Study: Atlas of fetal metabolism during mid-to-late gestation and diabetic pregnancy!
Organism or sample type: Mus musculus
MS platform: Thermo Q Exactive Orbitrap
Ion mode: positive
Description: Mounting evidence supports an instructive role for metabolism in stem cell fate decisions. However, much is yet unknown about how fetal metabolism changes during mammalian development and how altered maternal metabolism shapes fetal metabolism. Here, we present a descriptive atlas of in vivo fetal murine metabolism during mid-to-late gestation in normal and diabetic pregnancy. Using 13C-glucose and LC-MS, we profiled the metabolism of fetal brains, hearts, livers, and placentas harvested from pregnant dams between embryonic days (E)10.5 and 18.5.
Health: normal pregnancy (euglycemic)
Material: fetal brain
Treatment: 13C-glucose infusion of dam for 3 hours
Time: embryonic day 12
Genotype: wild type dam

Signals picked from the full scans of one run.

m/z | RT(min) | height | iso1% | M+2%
241.1541 | 7.53 | 5.7e4 | - | -
157.0736 | 7.59 | 1.2e5 | - | -
156.0973 | 7.59 | 1.1e5 | - | -
156.1277 | 7.59 | 9.7e4 | - | -
212.1284 | 7.59 | 9.0e4 | - | -
130.0661 | 7.59 | 8.1e4 | - | -
220.0811 | 7.59 | 6.8e4 | - | -
146.0922 | 7.64 | 1.2e5 | - | -
234.0767 | 7.64 | 6.7e4 | - | -
309.0863 | 7.69 | 1.7e5 | - | -
293.0919 | 7.69 | 7.8e4 | - | -
266.1229 | 7.69 | 6.2e4 | - | -
361.1820 | 7.74 | 2.0e5 | - | -
294.0940 | 7.74 | 1.5e5 | - | -
104.0426 | 7.74 | 1.1e5 | - | -
175.0711 | 7.74 | 1.1e5 | - | -
192.0772 | 7.74 | 9.1e4 | - | -
359.1470 | 7.74 | 8.5e4 | - | -
491.1559 | 7.74 | 7.9e4 | - | -
86.0954 | 7.74 | 7.7e4 | - | -
309.1284 | 7.74 | 7.2e4 | - | -
148.1089 | 7.79 | 1.6e5 | - | -
146.1173 | 7.79 | 1.5e5 | - | -
421.1106 | 7.79 | 1.5e5 | - | -
80.9731 | 7.79 | 1.0e5 | - | -
87.0638 | 7.79 | 9.7e4 | - | -
104.0995 | 7.79 | 9.3e4 | - | -
629.2508 | 7.79 | 9.2e4 | - | -
88.0478 | 7.79 | 9.1e4 | - | -
104.0822 | 7.79 | 4.8e4 | - | -
149.0573 | 7.84 | 1.6e5 | - | -
367.2139 | 7.84 | 1.3e5 | - | -
88.0672 | 7.84 | 1.1e5 | - | -
355.1140 | 7.84 | 9.1e4 | - | -
287.1360 | 7.84 | 8.7e4 | - | -
108.0841 | 7.84 | 6.6e4 | - | -
151.0638 | 7.84 | 5.2e4 | - | -
330.1689 | 7.84 | 4.0e4 | - | -
90.0918 | 7.84 | 3.9e4 | - | -
339.1072 | 7.89 | 1.4e5 | - | -
104.0986 | 7.89 | 1.1e5 | - | -
156.0415 | 7.89 | 9.2e4 | - | -
89.0511 | 7.89 | 8.2e4 | - | -
103.0586 | 7.89 | 7.9e4 | - | -
135.0663 | 7.89 | 7.6e4 | - | -
86.0515 | 7.89 | 7.0e4 | - | -
104.0594 | 7.89 | 6.6e4 | - | -
71.0717 | 7.89 | 5.9e4 | - | -
148.0663 | 7.94 | 2.0e5 | - | -
86.0962 | 7.94 | 1.7e5 | - | -
469.6605 | 7.94 | 1.5e5 | - | -
91.7837 | 7.94 | 1.2e5 | - | -
71.0728 | 7.94 | 1.1e5 | - | -
150.0180 | 7.94 | 1.0e5 | - | -
104.1062 | 7.94 | 1.0e5 | - | -
104.0619 | 7.94 | 7.6e4 | - | -
378.1224 | 7.94 | 7.4e4 | - | -
149.0153 | 7.94 | 7.3e4 | - | -
154.0439 | 7.94 | 5.6e4 | - | -
203.1139 | 7.99 | 2.0e5 | - | -
367.1196 | 7.99 | 1.8e5 | - | -
353.1076 | 7.99 | 1.6e5 | 37 | -
367.1827 | 7.99 | 8.3e4 | - | -
85.0480 | 7.99 | 6.3e4 | - | -
79.0217 | 8.04 | 1.7e5 | - | -
336.1393 | 8.04 | 1.3e5 | - | -
80.9733 | 8.04 | 8.3e4 | - | -
146.1651 | 8.04 | 4.2e4 | - | -
297.5877 | 8.09 | 2.1e5 | - | -
222.0286 | 8.09 | 2.1e5 | - | -
359.1678 | 8.09 | 1.3e5 | - | -
152.0471 | 8.09 | 1.2e5 | - | -
384.1135 | 8.09 | 4.2e4 | - | -
246.0789 | 8.14 | 1.7e5 | - | -
381.1022 | 8.14 | 1.5e5 | - | -
88.0397 | 8.14 | 1.1e5 | - | -
148.0799 | 8.14 | 9.2e4 | - | -
351.1088 | 8.14 | 7.3e4 | - | -
284.0321 | 8.14 | 5.3e4 | - | -
422.2039 | 8.14 | 4.1e4 | - | -
89.0430 | 8.14 | 3.9e4 | - | -
402.1537 | 8.19 | 1.9e5 | 43 | -
404.1607 | 8.19 | 1.6e5 | - | -
263.0491 | 8.19 | 1.2e5 | - | -
302.0629 | 8.19 | 9.2e4 | - | -
378.0684 | 8.19 | 8.7e4 | - | -
116.0343 | 8.19 | 8.1e4 | - | -
198.0367 | 8.19 | 7.5e4 | - | -
102.1280 | 8.19 | 6.9e4 | - | -
373.1627 | 8.19 | 6.4e4 | - | -
187.0186 | 8.19 | 5.0e4 | - | -
112.0871 | 8.19 | 5.0e4 | - | -
250.0926 | 8.19 | 4.9e4 | - | -
125.0710 | 8.19 | 4.2e4 | - | -
245.0606 | 8.25 | 9.4e4 | - | -
195.0030 | 8.25 | 8.4e4 | - | -
360.1494 | 8.25 | 8.2e4 | - | -
156.1277 | 8.25 | 7.6e4 | - | -
417.0902 | 8.25 | 7.1e4 | - | -
560.0780 | 8.25 | 4.8e4 | - | -
308.0639 | 8.25 | 4.7e4 | - | -
238.0918 | 8.25 | 3.6e4 | - | -
262.1634 | 8.25 | 2.3e4 | - | -
262.0045 | 8.25 | 1.9e4 | - | -
431.0718 | 8.30 | 2.1e5 | - | -
176.0308 | 8.30 | 1.5e5 | - | -
356.0863 | 8.30 | 1.2e5 | - | -
282.1177 | 8.30 | 1.0e5 | - | -
340.0271 | 8.30 | 9.0e4 | - | -
190.0470 | 8.30 | 8.8e4 | - | -
156.0972 | 8.30 | 7.1e4 | - | -
161.0918 | 8.30 | 5.0e4 | - | -
298.0956 | 8.30 | 4.6e4 | - | -
359.0956 | 8.30 | 4.3e4 | - | -
310.1124 | 8.30 | 3.4e4 | - | -
280.2628 | 8.30 | 3.2e4 | - | -
279.1281 | 8.30 | 3.1e4 | - | -
112.0507 | 8.30 | 2.7e4 | - | -
83.0608 | 8.30 | 2.3e4 | - | -
365.1049 | 8.30 | 2.3e4 | - | -
104.0727 | 8.30 | 1.5e4 | - | -
205.0816 | 8.35 | 1.5e5 | - | -
184.0532 | 8.35 | 1.5e5 | - | -
264.0470 | 8.35 | 1.1e5 | - | -
384.0556 | 8.35 | 9.9e4 | - | -
159.1125 | 8.35 | 7.5e4 | - | -
455.0746 | 8.35 | 5.1e4 | - | -
164.0552 | 8.35 | 4.6e4 | - | -
132.0655 | 8.35 | 3.4e4 | - | -
134.0811 | 8.35 | 2.6e4 | - | -
337.1236 | 8.35 | 2.1e4 | - | -
732.5519 | 8.35 | 1.3e4 | - | -
211.9593 | 8.41 | 2.0e5 | - | -
445.0599 | 8.41 | 1.9e5 | - | -
212.1227 | 8.41 | 1.8e5 | - | -
212.1742 | 8.41 | 1.6e5 | - | -
656.0955 | 8.41 | 1.2e5 | - | -
325.0426 | 8.41 | 1.2e5 | - | -
213.0938 | 8.41 | 9.3e4 | - | -
606.1438 | 8.41 | 8.0e4 | - | -
317.0640 | 8.41 | 7.7e4 | - | -
260.0526 | 8.41 | 7.7e4 | - | -
212.0006 | 8.41 | 6.1e4 | - | -
318.0482 | 8.41 | 4.7e4 | - | -
282.0273 | 8.41 | 3.4e4 | - | -
248.1694 | 8.41 | 3.3e4 | - | -
280.1023 | 8.41 | 2.6e4 | - | -
268.0655 | 8.41 | 2.5e4 | - | -
616.1755 | 8.41 | 1.8e4 | - | -
410.1834 | 8.41 | 1.3e4 | - | -
819.1231 | 8.46 | 2.2e5 | 36 | 20
483.0446 | 8.46 | 1.3e5 | 16 | -
845.1489 | 8.46 | 1.2e5 | - | -
216.0139 | 8.46 | 1.2e5 | - | -
300.0376 | 8.46 | 9.2e4 | - | -
195.0162 | 8.46 | 8.6e4 | - | -
172.0716 | 8.46 | 7.2e4 | - | -
631.1343 | 8.46 | 6.2e4 | - | -
249.9983 | 8.46 | 3.8e4 | - | -
250.0555 | 8.46 | 3.6e4 | - | -
850.1055 | 8.46 | 3.3e4 | - | -
422.0350 | 8.46 | 3.1e4 | - | -
122.9948 | 8.46 | 3.1e4 | - | -
342.0689 | 8.46 | 2.9e4 | - | -
142.0861 | 8.46 | 2.9e4 | - | -
402.1011 | 8.46 | 2.9e4 | - | -
123.9788 | 8.46 | 2.7e4 | - | -
347.1665 | 8.46 | 2.7e4 | - | -
255.0640 | 8.46 | 2.7e4 | - | -
248.0758 | 8.46 | 2.7e4 | - | -
106.0865 | 8.46 | 2.7e4 | - | -
401.2469 | 8.46 | 2.1e4 | - | -
275.0382 | 8.46 | 2.0e4 | - | -
841.1020 | 8.46 | 2.0e4 | - | -
639.0710 | 8.51 | 1.7e5 | 21 | -
315.1057 | 8.51 | 1.3e5 | - | -
168.0289 | 8.51 | 1.2e5 | - | -
212.0517 | 8.51 | 1.1e5 | - | -
614.1080 | 8.51 | 1.0e5 | 41 | 29
613.1042 | 8.51 | 7.7e4 | - | -
615.1529 | 8.51 | 7.1e4 | 34 | -
212.0023 | 8.51 | 5.1e4 | - | -
382.1474 | 8.51 | 5.1e4 | - | -
630.1306 | 8.51 | 4.6e4 | - | -
160.0967 | 8.51 | 3.7e4 | - | -
630.0698 | 8.51 | 3.5e4 | - | -
257.0415 | 8.51 | 3.3e4 | - | -
168.0654 | 8.51 | 2.1e4 | - | -
439.2099 | 8.51 | 1.3e4 | - | -
235.0920 | 8.56 | 1.2e5 | - | -
146.0268 | 8.56 | 8.2e4 | - | -
431.0460 | 8.56 | 6.1e4 | - | -
433.0523 | 8.56 | 5.6e4 | 25 | -
148.0335 | 8.56 | 3.6e4 | - | -
491.0313 | 8.56 | 3.3e4 | - | -
432.0492 | 8.56 | 3.1e4 | - | -
348.0695 | 8.56 | 2.4e4 | - | -
639.1231 | 8.56 | 2.3e4 | - | -
422.2231 | 8.56 | 2.1e4 | - | -
180.0865 | 8.56 | 2.0e4 | - | -
